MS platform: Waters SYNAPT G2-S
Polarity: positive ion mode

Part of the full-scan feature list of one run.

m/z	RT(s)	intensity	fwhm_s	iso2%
309.141	333	8.8e2	5	-
166.085	333	8.6e2	15	-
267.110	333	8.4e2	9	-
433.143	333	8.1e2	14	-
162.013	333	7.9e2	6	-
207.998	333	5.9e2	6	-
182.057	333	5.0e2	12	-
325.138	334	1.5e3	6	-
174.087	334	1.1e3	13	-
235.008	334	8.6e2	11	-
369.103	334	6.3e2	4	-
258.025	334	5.4e2	8	-
227.102	334	5.3e2	14	-
233.064	335	1.0e3	5	-
333.019	335	6.5e2	9	-
226.116	336	1.9e3	7	-
331.039	336	9.1e2	4	-
242.089	336	8.0e2	7	-
266.173	336	7.3e2	5	-
114.055	336	5.9e2	20	-
267.143	336	5.9e2	6	-
439.170	336	5.0e2	12	-
146.080	336	4.9e2	4	-
276.143	336	4.9e2	14	-
256.089	337	5.8e2	7	-
139.123	337	5.6e2	6	-
243.133	337	5.3e2	11	-
427.135	338	2.0e3	6	-
382.050	338	1.5e3	13	-
431.096	338	1.0e3	6	-
227.128	338	1.0e3	7	-
337.089	338	9.6e2	6	-
209.117	338	8.5e2	11	-
191.107	338	7.1e2	5	-
297.150	338	6.3e2	8	-
176.128	338	6.3e2	7	-
255.133	339	2.5e3	11	-
779.148	339	1.1e3	11	67
255.064	339	7.9e2	6	-
413.122	339	6.7e2	13	-
234.109	339	6.2e2	14	-
238.074	339	5.9e2	13	-
174.123	339	5.6e2	13	-
322.117	339	5.5e2	8	-
293.062	341	2.1e3	9	-
671.080	341	1.4e3	6	-
236.149	341	9.3e2	6	-
378.982	342	2.0e3	6	-
157.061	342	1.9e3	7	-
111.055	342	1.6e3	7	-
687.051	342	1.6e3	5	-
304.072	342	1.3e3	5	-
199.021	342	9.1e2	7	-
221.003	342	6.6e2	17	-
323.111	342	4.9e2	13	-
164.994	343	1.9e3	6	-
141.066	343	1.5e3	7	-
186.087	343	1.3e3	7	-
200.103	343	5.3e2	9	-
240.095	344	1.6e3	12	-
216.032	344	1.5e3	5	-
262.037	344	1.4e3	5	-
201.073	344	1.4e3	8	-
136.075	344	8.0e2	5	-
307.138	344	7.5e2	10	-
183.074	344	5.2e2	10	-
333.141	345	7.7e2	6	-
187.045	345	7.5e2	15	-
361.071	345	6.2e2	14	-
231.169	345	5.3e2	7	-
294.181	345	5.1e2	11	-
146.117	346	9.4e2	9	-
355.261	346	8.7e2	3	-
705.379	347	2.5e3	6	-
132.102	347	1.6e3	9	-
758.223	347	1.1e3	5	-
270.083	347	9.0e2	4	-
221.128	347	8.8e2	12	-
186.106	347	4.9e2	18	-
254.110	348	1.7e3	6	-
269.110	348	9.4e2	7	-
146.081	349	9.2e2	14	-
100.075	349	6.8e2	10	-
187.108	349	5.8e2	16	-
331.077	349	4.8e2	10	-
293.121	350	2.6e3	9	-
252.064	350	1.5e3	5	-
229.129	350	1.2e3	11	-
269.112	350	1.1e3	8	-
166.097	350	9.8e2	11	-
279.170	350	8.8e2	12	-
227.043	350	8.6e2	7	-
214.117	350	4.8e2	10	-
309.095	351	2.0e3	12	-
253.128	351	9.9e2	12	-
686.201	351	7.3e2	13	-
116.070	351	4.8e2	35	-
249.024	352	1.1e3	5	-
194.042	352	9.0e2	6	-
290.122	352	9.0e2	28	-
264.997	352	8.9e2	5	-
195.113	352	5.0e2	10	-
152.082	353	1.8e3	7	-
156.076	353	1.3e3	7	-
180.075	353	9.0e2	6	-
220.069	353	6.1e2	6	-
181.037	354	1.0e3	8	-
187.044	355	8.6e2	8	-
307.099	355	6.4e2	7	-
387.161	355	5.7e2	7	-
203.019	355	5.0e2	7	-
343.062	357	1.0e3	13	-
222.042	357	8.4e2	8	-
252.159	357	7.8e2	11	-
196.096	357	7.2e2	12	-
381.170	357	6.2e2	10	-
125.071	357	6.0e2	11	-
397.147	357	5.8e2	10	-
381.017	357	5.3e2	10	-
255.143	357	4.9e2	8	-
283.139	358	2.6e3	13	-
239.138	358	1.0e3	12	-
104.070	358	7.9e2	7	-
282.180	358	6.6e2	14	-
381.173	358	6.4e2	12	-
134.096	358	5.8e2	9	-
834.235	358	5.2e2	22	-
180.031	358	5.0e2	11	-
185.092	359	1.0e3	7	-
200.102	359	7.5e2	7	-
303.112	359	7.4e2	11	-
323.038	359	6.6e2	4	-
307.064	359	6.2e2	6	-
136.014	359	5.9e2	7	-
158.117	359	5.6e2	16	-
413.122	360	1.6e3	5	-
153.040	360	1.6e3	5	-
305.111	360	1.1e3	6	-
204.134	360	1.1e3	5	-
127.050	360	1.0e3	4	-
280.165	360	1.0e3	18	-
759.220	360	9.9e2	12	-
120.011	360	6.4e2	5	-
413.997	360	5.7e2	10	-
192.069	360	5.4e2	7	-
238.073	361	1.6e3	6	-
398.023	361	1.4e3	6	-
272.076	361	8.6e2	4	-
242.111	361	7.1e2	5	-
269.124	361	7.1e2	9	-
832.237	361	7.1e2	18	-
254.100	361	5.0e2	9	-
159.028	362	1.3e3	5	-
697.143	362	8.7e2	3	-
144.044	362	8.6e2	6	-
204.068	362	8.1e2	10	-
307.137	362	6.8e2	5	-
155.043	362	6.2e2	11	-
224.091	362	6.1e2	10	-
202.070	362	5.5e2	9	-
240.095	363	2.4e3	5	-
256.069	363	1.4e3	5	-
758.219	363	1.2e3	25	-
326.087	363	1.1e3	13	-
686.195	363	8.1e2	20	-
197.053	363	6.1e2	6	-
497.152	363	5.9e2	4	-
254.069	363	5.4e2	6	-
481.176	363	4.8e2	6	-
325.088	364	1.9e3	11	-
190.118	364	1.5e3	16	-
298.091	364	8.6e2	10	-
461.258	364	8.5e2	8	-
760.217	364	7.5e2	36	-
833.239	364	6.4e2	7	-
265.128	364	4.7e2	21	-
155.081	365	1.4e3	17	-
209.128	365	9.0e2	26	-
362.368	365	8.0e2	49	-
173.092	365	7.2e2	15	-
290.149	365	7.2e2	22	-
262.127	365	7.0e2	30	-
346.053	366	1.0e3	8	-
293.121	367	2.4e3	5	-
311.036	367	1.3e3	7	-
229.129	367	1.2e3	6	-
253.129	367	1.0e3	5	-
166.097	367	8.7e2	6	-
327.011	367	8.5e2	5	-
113.023	368	2.4e3	6	-
104.042	368	8.3e2	21	-
275.159	368	7.0e2	24	-
348.991	368	6.0e2	13	-
334.175	369	6.9e2	20	-
437.154	370	5.6e2	5	-
189.087	371	2.5e3	8	-
281.098	371	6.3e2	11	-
170.032	373	7.4e2	19	-
154.059	373	7.1e2	17	-
224.091	373	5.9e2	8	-
192.014	373	5.6e2	7	-
397.146	373	5.1e2	5	-
264.155	374	6.2e2	8	-
266.150	374	5.6e2	8	-
611.182	374	4.9e2	34	-
381.017	374	4.7e2	9	-
265.154	375	1.5e3	11	-
319.128	375	1.1e3	6	-
251.139	375	7.8e2	9	-
241.129	375	5.3e2	8	-
343.063	376	1.4e3	7	-
143.033	376	9.5e2	22	-
239.139	376	9.4e2	5	-
269.124	376	8.4e2	5	-
145.050	376	8.0e2	8	-
382.111	376	7.6e2	10	-
134.096	376	7.4e2	5	-
359.036	376	5.9e2	4	-
306.047	376	5.8e2	5	-
302.117	376	4.9e2	8	-
325.088	377	2.0e3	6	-
204.069	377	9.0e2	6	-
447.093	377	7.8e2	10	-
326.087	378	1.4e3	7	-
335.100	378	1.4e3	22	-
154.134	378	8.3e2	16	-
173.092	378	7.4e2	6	-
592.295	379	2.0e3	9	-
323.217	379	6.9e2	7	-
461.260	380	9.7e2	5	-
298.092	380	9.6e2	5	-
263.145	381	2.6e3	17	-
114.066	381	1.6e3	17	-
136.048	381	1.3e3	19	-
198.123	381	9.3e2	22	-
133.073	381	7.6e2	10	-
525.283	381	6.1e2	5	-
125.090	381	4.9e2	5	-
394.214	381	4.9e2	4	-
346.054	382	8.8e2	7	-
115.050	382	6.6e2	6	-
203.138	382	6.5e2	7	-
152.056	383	2.5e3	6	-
171.095	383	6.1e2	12	-
152.071	383	5.7e2	6	-
264.159	384	9.6e2	6	-
168.065	384	9.2e2	7	-
310.175	384	9.1e2	10	-
100.075	384	5.2e2	11	-
169.036	385	6.0e2	4	-
281.098	386	1.3e3	5	-
332.133	386	8.7e2	7	-
395.096	386	8.3e2	15	51
266.153	386	7.3e2	8	-
459.474	386	6.0e2	35	-
242.149	386	5.2e2	9	-
266.149	387	9.8e2	5	-
217.154	387	7.5e2	21	-
238.143	387	7.5e2	6	-
221.129	387	5.0e2	12	-
189.087	389	2.5e3	6	-
190.143	389	2.3e3	8	-
265.154	389	9.7e2	8	-
243.145	389	8.6e2	9	-
382.110	390	1.2e3	8	-
242.157	390	8.9e2	30	-
203.103	390	5.0e2	7	-
126.055	391	2.6e3	9	-
180.102	391	1.7e3	10	-
297.751	391	8.1e2	5	-
122.060	391	7.9e2	5	-
156.065	391	6.2e2	8	-
164.070	392	2.4e3	7	-
447.090	392	1.7e3	6	-
319.126	392	1.6e3	20	-
211.144	392	1.2e3	7	-
297.698	392	7.9e2	9	-
128.071	392	7.9e2	9	-
271.060	392	6.3e2	15	-
297.676	392	6.2e2	10	-
159.113	392	4.9e2	8	-
297.689	393	7.4e2	10	-
297.706	393	6.6e2	4	-
159.077	393	6.4e2	9	-
297.510	393	6.3e2	5	-
297.722	393	5.9e2	10	-
297.658	393	5.2e2	6	-
204.032	394	9.8e2	12	-
144.113	394	5.5e2	6	-
239.139	394	5.5e2	9	-
167.070	395	1.1e3	5	-
378.138	395	6.4e2	4	-
112.075	395	5.2e2	11	-
687.197	395	4.8e2	16	-
760.223	396	1.0e3	7	-
246.079	396	6.0e2	7	-
104.070	397	2.5e3	6	-
111.055	397	1.1e3	6	-
175.108	397	8.0e2	8	-
228.069	397	6.5e2	8	-
238.143	397	6.1e2	6	-
335.073	398	1.1e3	8	-
410.104	398	1.1e3	10	-
245.113	398	8.6e2	9	-
362.101	398	6.0e2	8	-
259.080	398	5.6e2	17	-
448.060	399	1.1e3	9	-
310.177	399	6.7e2	11	-
376.151	399	4.8e2	9	-
346.222	400	2.2e3	9	-
432.086	400	9.9e2	8	-
141.066	401	2.0e3	4	-
273.107	401	1.4e3	7	-
316.212	401	1.2e3	4	-
315.165	401	1.1e3	6	-
332.133	401	1.1e3	6	-
834.238	401	9.5e2	30	-
180.087	401	9.0e2	10	-
342.191	401	7.5e2	6	-
307.078	401	7.4e2	9	-
208.098	401	6.4e2	6	-
368.151	401	6.0e2	7	-
254.100	401	6.0e2	16	-
185.042	401	5.1e2	12	-
367.149	402	2.4e3	15	-
130.098	402	1.6e3	7	-
286.176	402	1.6e3	7	-
273.181	402	1.6e3	13	-
289.091	402	1.4e3	9	-
360.149	402	1.1e3	10	-
216.123	402	1.1e3	9	-
257.160	402	8.2e2	14	-
260.123	402	7.3e2	11	-
380.154	402	6.8e2	11	-
253.069	402	6.5e2	5	-
109.028	402	6.5e2	10	-
343.122	402	5.2e2	8	-
143.081	402	4.9e2	35	-
134.081	402	4.8e2	6	-
252.053	403	2.6e3	6	-
295.165	403	2.2e3	13	-
325.113	403	2.0e3	8	-
212.091	403	1.6e3	9	-
142.086	403	1.2e3	16	-
508.274	403	7.7e2	7	-
298.092	405	2.5e3	7	-
247.165	405	1.8e3	15	-
258.098	405	1.0e3	12	-
122.060	405	8.8e2	6	-
120.081	405	7.8e2	18	-
687.200	405	7.3e2	22	-
835.237	405	7.0e2	11	-
761.218	405	7.0e2	22	-
235.107	405	5.4e2	15	-
126.022	405	5.2e2	9	-
113.071	405	5.1e2	18	-
289.176	406	2.3e3	9	-
302.087	406	7.0e2	8	-
260.096	406	5.1e2	11	-
323.159	407	8.8e2	6	-
338.087	408	2.3e3	5	-
251.139	408	1.8e3	24	-
244.129	408	1.7e3	9	-
116.071	408	1.5e3	35	-
213.124	408	1.1e3	37	-
347.097	408	1.0e3	8	-
178.950	408	5.9e2	4	-
378.113	408	5.4e2	20	-
311.160	409	1.3e3	7	-
182.081	409	1.2e3	19	-
230.114	409	1.2e3	18	-
176.092	409	1.1e3	6	-
175.119	409	9.4e2	18	-
243.065	409	7.6e2	8	-
219.134	409	5.4e2	18	-
154.050	410	2.0e3	5	-
305.160	410	1.3e3	7	-
254.103	410	9.7e2	9	-
196.097	410	7.7e2	24	-
138.055	410	7.1e2	21	-
115.087	410	6.9e2	10	-
428.191	410	6.2e2	4	-
448.060	411	2.0e3	5	-
432.086	411	1.6e3	5	-
491.099	411	1.5e3	10	-
157.097	411	1.3e3	16	-
283.129	411	1.2e3	6	-
219.047	411	1.1e3	6	-
307.078	411	9.9e2	5	-
158.093	411	7.0e2	17	-
172.060	411	5.8e2	8	-
335.072	412	2.0e3	5	-
410.104	412	1.7e3	5	-
224.128	412	1.2e3	13	-
147.076	412	8.0e2	10	-
172.097	412	6.7e2	14	-
191.048	412	6.5e2	5	-
289.139	412	6.3e2	15	-
341.171	413	1.6e3	6	-
100.076	413	8.8e2	9	-
